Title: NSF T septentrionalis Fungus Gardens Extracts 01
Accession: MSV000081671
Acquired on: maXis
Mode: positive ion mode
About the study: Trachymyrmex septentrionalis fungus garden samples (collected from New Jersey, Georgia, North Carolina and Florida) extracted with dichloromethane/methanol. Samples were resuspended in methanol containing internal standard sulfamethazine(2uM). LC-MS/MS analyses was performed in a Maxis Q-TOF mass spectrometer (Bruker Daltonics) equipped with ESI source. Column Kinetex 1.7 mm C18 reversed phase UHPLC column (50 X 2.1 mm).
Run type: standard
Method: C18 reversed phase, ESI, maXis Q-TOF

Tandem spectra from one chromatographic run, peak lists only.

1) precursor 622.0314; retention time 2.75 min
# dominant, >60%
622.0258
# minor, 5-25%
328.9151 / 329.0199 / 331.0034 / 350.9538 / 351.9635 / 369.0103 / 386.4688 / 390.9079 / 414.9751 / 416.8415 / 416.9595 / 419.1627 / 454.9962 / 471.2011 / 495.7827 / 553.0537 / 558.0176 / 591.9750 / 619.2527

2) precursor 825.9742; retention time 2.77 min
# dominant, >60%
825.9737
# minor, 5-25%
305.2167 / 388.2573 / 407.0487 / 434.8878 / 536.2927 / 538.7191 / 543.6581 / 550.8871 / 554.7532 / 562.6632 / 568.8674 / 574.8053 / 588.8179 / 605.0083 / 618.0048 / 618.8795 / 620.7466 / 624.7919 / 639.2208 / 652.1116 / 687.0632 / 693.9531 / 747.9078 / 769.9678 / 771.0649 / 822.0092

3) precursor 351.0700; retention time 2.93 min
# dominant, >60%
205.0843
# minor, 5-25%
172.0907 / 206.0889 / 225.9702 / 242.9608 / 263.0700 / 276.8854 / 281.1807 / 286.9431 / 287.1067 / 295.1831 / 302.1701 / 324.8840 / 331.2100 / 335.1494 / 340.8409 / 351.0662

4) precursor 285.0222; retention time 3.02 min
# dominant, >60%
184.0741
# major, 25-60%
219.0434
# minor, 5-25%
182.9936 / 183.0662 / 185.0805 / 191.9631 / 193.9631 / 194.0083 / 198.1371 / 202.0151 / 218.0345 / 220.0569 / 221.0365 / 223.0503 / 224.0014 / 255.2092 / 285.0214
# trace, <5%
222.8944

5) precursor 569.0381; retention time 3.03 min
# dominant, >60%
285.0222
# major, 25-60%
287.0201
# minor, 5-25%
286.0231

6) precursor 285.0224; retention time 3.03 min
# dominant, >60%
184.0727 / 219.0432
# major, 25-60%
221.0394
# minor, 5-25%
157.0212 / 183.0699 / 184.1134 / 220.0509 / 267.0096 / 268.0196 / 269.0122

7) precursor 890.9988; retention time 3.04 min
# dominant, >60%
624.9949
# major, 25-60%
285.0235 / 606.9869 / 608.9768 / 625.9986 / 626.9923
# minor, 5-25%
286.0217 / 287.0157 / 307.0026 / 309.0130 / 322.9642 / 340.9752 / 358.9868 / 361.0036 / 377.0024 / 379.0148 / 464.9777 / 465.9755 / 473.9885 / 474.9881 / 475.4851 / 476.9972 / 482.9876 / 484.4998 / 513.9261 / 533.9306 / 592.9882 / 611.0194 / 627.9892 / 629.0246 / 755.9534
# trace, <5%
466.4782 / 483.4953 / 483.9938 / 554.5091

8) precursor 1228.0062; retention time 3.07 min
# dominant, >60%
307.0016 / 308.9950
# major, 25-60%
944.0051
# minor, 5-25%
307.0626 / 308.0035 / 308.2260 / 309.9987 / 326.0130 / 328.9842 / 361.1928 / 388.9352 / 466.8423 / 624.4170 / 630.9619 / 652.8690 / 670.9969 / 815.8335 / 817.3264 / 833.8569 / 844.9727 / 866.3211 / 910.0901 / 936.9695 / 944.9611 / 945.0161 / 945.8168 / 980.6573 / 1056.9307 / 1068.7725 / 1114.9291 / 1118.7067 / 1140.8055 / 1155.3180 / 1164.2911 / 1178.2552 / 1197.6372

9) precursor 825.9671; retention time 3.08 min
# dominant, >60%
825.9600
# minor, 5-25%
445.9016 / 450.7464 / 485.0549 / 488.8773 / 493.4272 / 494.9646 / 518.7800 / 525.1597 / 560.9188 / 573.8666 / 573.8978 / 607.8574 / 630.8732 / 648.8455 / 649.9731 / 656.0699 / 660.9586 / 673.7883 / 677.2593 / 692.9188 / 693.9584 / 713.8284 / 727.9167 / 788.9622 / 822.0154
# trace, <5%
594.0892

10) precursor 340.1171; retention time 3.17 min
# dominant, >60%
282.0768
# major, 25-60%
254.0476
# minor, 5-25%
210.0078 / 210.0533 / 256.2648 / 283.0819 / 312.0880 / 320.8957 / 321.2048
# trace, <5%
226.0478 / 268.0513

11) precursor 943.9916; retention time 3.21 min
# dominant, >60%
943.9917
# minor, 5-25%
395.4762 / 424.4699 / 430.4305 / 451.4896 / 519.4930 / 613.8116 / 621.0739 / 674.5707 / 713.6970
# trace, <5%
340.7781 / 361.0327 / 393.9187 / 480.4900 / 510.0217 / 523.7225 / 582.7863 / 588.9114 / 632.1556 / 637.8887 / 676.9441 / 677.9500 / 684.7814 / 698.7021 / 703.3915 / 710.8459 / 711.7233 / 754.5585 / 765.7711 / 767.1902 / 789.9960 / 804.7072 / 835.8801 / 850.9020 / 857.9178 / 923.1580

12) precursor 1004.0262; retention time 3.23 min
# dominant, >60%
943.9901
# minor, 5-25%
175.0335 / 436.8943 / 479.9429 / 549.0179 / 565.9502 / 618.6841 / 636.8656 / 672.9725 / 675.0324 / 679.0884 / 688.7205 / 695.6675 / 698.8536 / 705.0169 / 748.8585 / 751.8130 / 761.7718 / 771.7635 / 778.9646 / 826.9676 / 840.7792 / 841.0084 / 873.2789 / 881.9631 / 886.3165 / 944.9833
# trace, <5%
570.7724 / 792.6920 / 897.0729 / 914.9601

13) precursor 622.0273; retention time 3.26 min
# dominant, >60%
622.0273
# minor, 5-25%
341.0129 / 345.9873 / 390.9133 / 392.9238 / 396.7242 / 414.9611 / 429.1007 / 440.8792 / 456.0005 / 460.9240 / 475.9854 / 479.5675 / 494.0011 / 500.8865 / 540.0022 / 565.9589 / 579.8948
# trace, <5%
422.8929 / 508.7935

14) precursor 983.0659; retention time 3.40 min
# dominant, >60%
922.0072
# minor, 5-25%
281.0569 / 330.0318 / 383.9220 / 408.9628 / 447.9475 / 464.9503 / 479.4764 / 482.6651 / 502.8853 / 522.0006 / 531.6378 / 547.0309 / 574.9359 / 625.8723 / 628.8904 / 638.7400 / 668.7654 / 724.6726 / 727.7666 / 730.6097 / 737.6358 / 744.8111 / 781.8005 / 788.4987 / 796.9357 / 823.7556 / 844.6810 / 885.2823 / 886.7093 / 923.0092 / 924.0324 / 943.9734 / 944.0287 / 944.1936 / 981.4198

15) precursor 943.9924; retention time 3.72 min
# dominant, >60%
943.9944
# minor, 5-25%
377.9659 / 414.2233 / 424.0402 / 424.4677 / 428.9827 / 433.4810 / 437.2157 / 442.9927 / 480.4896 / 507.5075 / 765.8934 / 816.5417 / 902.0068
# trace, <5%
356.0207 / 412.9461 / 431.2301 / 531.9431 / 610.8249 / 623.4899 / 631.9590 / 694.8351 / 704.9253 / 734.8985 / 761.3674 / 777.6989 / 790.8047 / 792.7009 / 803.8691 / 922.0181 / 941.0436

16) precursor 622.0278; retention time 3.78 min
# dominant, >60%
622.0282
# minor, 5-25%
188.9162 / 211.0357 / 230.9045 / 258.8885 / 290.9025 / 306.9408 / 310.9990 / 329.0207 / 347.9679 / 348.9938 / 350.9623 / 360.9749 / 370.9698 / 377.9013 / 389.0461 / 392.9441 / 393.8820 / 445.8404 / 452.0285 / 453.0209 / 454.7914 / 455.9868 / 459.4233 / 468.1279 / 475.8406 / 482.9039 / 488.4782 / 495.0500 / 503.8914 / 507.2870 / 514.9631 / 524.1854 / 540.0049 / 542.8694 / 557.9949

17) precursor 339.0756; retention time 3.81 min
# dominant, >60%
339.0759
# major, 25-60%
256.2625 / 273.0992
# minor, 5-25%
185.0076 / 201.0531 / 213.9589 / 218.0142 / 224.1243 / 229.0875 / 233.0907 / 256.9658 / 258.0996 / 262.9843 / 269.9420 / 291.0038 / 314.8394 / 329.1991

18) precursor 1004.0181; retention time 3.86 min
# dominant, >60%
659.1011
# minor, 5-25%
333.0612 / 660.1014 / 661.0945 / 677.1078

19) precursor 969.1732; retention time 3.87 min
# dominant, >60%
659.0996
# major, 25-60%
660.1053
# minor, 5-25%
311.0821 / 333.0620 / 355.0377 / 513.0658 / 661.0988 / 662.0908
# trace, <5%
349.0376 / 386.0609

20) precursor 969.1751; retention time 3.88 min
# dominant, >60%
333.0618 / 659.1008
# minor, 5-25%
309.0304 / 311.0754 / 336.0751 / 355.0435 / 385.0565 / 386.0528 / 413.1902 / 520.0865 / 543.0411 / 544.9628 / 564.0685 / 621.9229 / 635.9887 / 641.6515 / 659.1949 / 660.0854 / 660.1218 / 661.0445 / 661.1050 / 662.1129 / 667.2087 / 681.0728 / 689.0856 / 735.0556 / 738.9548 / 751.0217 / 769.0651 / 783.4052 / 796.8685 / 832.1050 / 846.9450 / 885.1052 / 896.9843 / 946.1144

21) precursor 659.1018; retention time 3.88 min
# dominant, >60%
349.0414
# major, 25-60%
308.2206 / 333.0594 / 659.1010
# minor, 5-25%
300.0826 / 311.0798 / 313.0836 / 333.3749 / 351.0918 / 353.1451 / 364.9232 / 367.0380 / 368.0347 / 373.0228 / 385.0490 / 386.0591 / 388.0552 / 401.9853 / 442.0590 / 452.0084 / 482.8714 / 505.0761 / 510.5504 / 512.4307 / 513.0945 / 516.5521 / 553.0779 / 558.9352 / 568.1012 / 569.1211 / 581.0754 / 606.0574 / 607.0305 / 619.0222 / 624.0125 / 655.0141

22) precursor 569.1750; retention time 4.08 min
# dominant, >60%
291.0918
# major, 25-60%
292.0948 / 302.1438 / 398.1255
# minor, 5-25%
183.0688 / 195.0909 / 204.0428 / 211.0840 / 213.1114 / 241.1192 / 243.9954 / 260.1171 / 274.9276 / 275.0495 / 279.0887 / 293.0577 / 294.9372 / 298.7661 / 310.9550 / 311.9204 / 319.1752 / 334.1742 / 349.1749 / 353.0197 / 358.9577 / 373.0932 / 381.0951 / 382.1298 / 383.9263 / 396.9257 / 410.8894 / 417.8546 / 428.0815 / 438.9138 / 466.2301 / 518.9384

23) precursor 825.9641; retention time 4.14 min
# dominant, >60%
825.9664
# major, 25-60%
534.3156
# minor, 5-25%
300.9369 / 301.9750 / 314.9206 / 324.8595 / 381.1500 / 416.7373 / 438.0383 / 442.1703 / 454.8541 / 469.8876 / 477.9433 / 502.9643 / 524.7445 / 534.8170 / 555.3735 / 599.6831 / 636.9058 / 651.9064 / 654.3188 / 654.9597 / 656.7418 / 658.6032 / 662.8764 / 693.9549 / 694.9187 / 695.8163 / 726.6786 / 737.0533 / 753.8759 / 756.9376 / 767.3123 / 810.0526 / 822.0435 / 823.0132

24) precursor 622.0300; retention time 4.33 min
# dominant, >60%
622.0349
# minor, 5-25%
222.8730 / 263.0832 / 279.0410 / 294.9396 / 295.1592 / 314.0313 / 331.9477 / 370.9184 / 375.9859 / 378.9051 / 403.0185 / 405.1143 / 431.7638 / 445.0114 / 447.0186 / 456.0162 / 476.7791 / 479.0043 / 489.9935 / 494.0121 / 502.9122 / 504.0486 / 515.8400 / 528.8078 / 540.0098 / 541.0059 / 564.9141 / 585.0128 / 619.0573
# trace, <5%
438.9358 / 465.0103 / 478.1245 / 558.0129

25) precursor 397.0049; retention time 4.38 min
# dominant, >60%
220.0253
# major, 25-60%
204.0358 / 206.0281
# minor, 5-25%
170.0680 / 195.0108 / 205.0351 / 208.0313 / 233.0758 / 256.9133 / 267.0569 / 267.9905 / 281.1740 / 283.0417 / 308.9918 / 334.2125 / 340.8098 / 341.2323 / 353.0050 / 376.9638
# trace, <5%
342.2261

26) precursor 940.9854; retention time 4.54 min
# dominant, >60%
367.3166 / 456.9893 / 547.7402 / 588.8353 / 653.9211 / 796.8409 / 867.7028 / 901.9783 / 922.0054
# major, 25-60%
426.6802 / 460.9706 / 480.9183 / 527.0665 / 546.0292 / 560.9824 / 571.1927 / 591.8462 / 592.6948 / 661.8802 / 682.0170 / 684.6149 / 687.7309 / 714.9235 / 715.7595 / 723.4775 / 739.9630 / 742.8044 / 752.3008 / 764.2087 / 767.9728 / 768.8129 / 772.0967 / 818.9114 / 879.0954 / 882.9741 / 902.4668

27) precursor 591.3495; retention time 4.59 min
# dominant, >60%
278.1902
# minor, 5-25%
233.1330 / 279.1942
# trace, <5%
191.0873

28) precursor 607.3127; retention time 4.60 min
# dominant, >60%
278.1899
# major, 25-60%
279.1936
# minor, 5-25%
191.0847 / 205.1001 / 217.1006 / 233.1325 / 234.1350 / 354.6894
# trace, <5%
281.7820 / 301.0056 / 368.8592 / 386.8867 / 389.0013 / 392.9305 / 423.0058

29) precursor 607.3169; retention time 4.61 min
# dominant, >60%
278.1880
# major, 25-60%
279.1931
# minor, 5-25%
179.0928 / 191.0797 / 192.0934 / 207.1059 / 218.1149 / 231.0576 / 233.0844 / 233.1303 / 234.0380 / 280.1909 / 280.9508 / 289.1064 / 298.9603 / 376.8361 / 389.0170 / 393.9996 / 412.4500 / 413.9669 / 414.6879 / 421.0025 / 424.9909 / 425.7159 / 428.7264 / 432.8488 / 442.9144 / 444.9594 / 448.8068 / 470.6723 / 471.1156
# trace, <5%
462.3186 / 549.9059

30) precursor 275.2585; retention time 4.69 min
# dominant, >60%
191.0847 / 205.1007 / 233.1323
# major, 25-60%
178.0779 / 203.0835 / 218.1101
# minor, 5-25%
163.0516 / 179.0851 / 189.0697 / 190.0779 / 192.0938 / 193.1015 / 202.0802 / 204.0910 / 207.1232 / 231.1138
# trace, <5%
217.0977
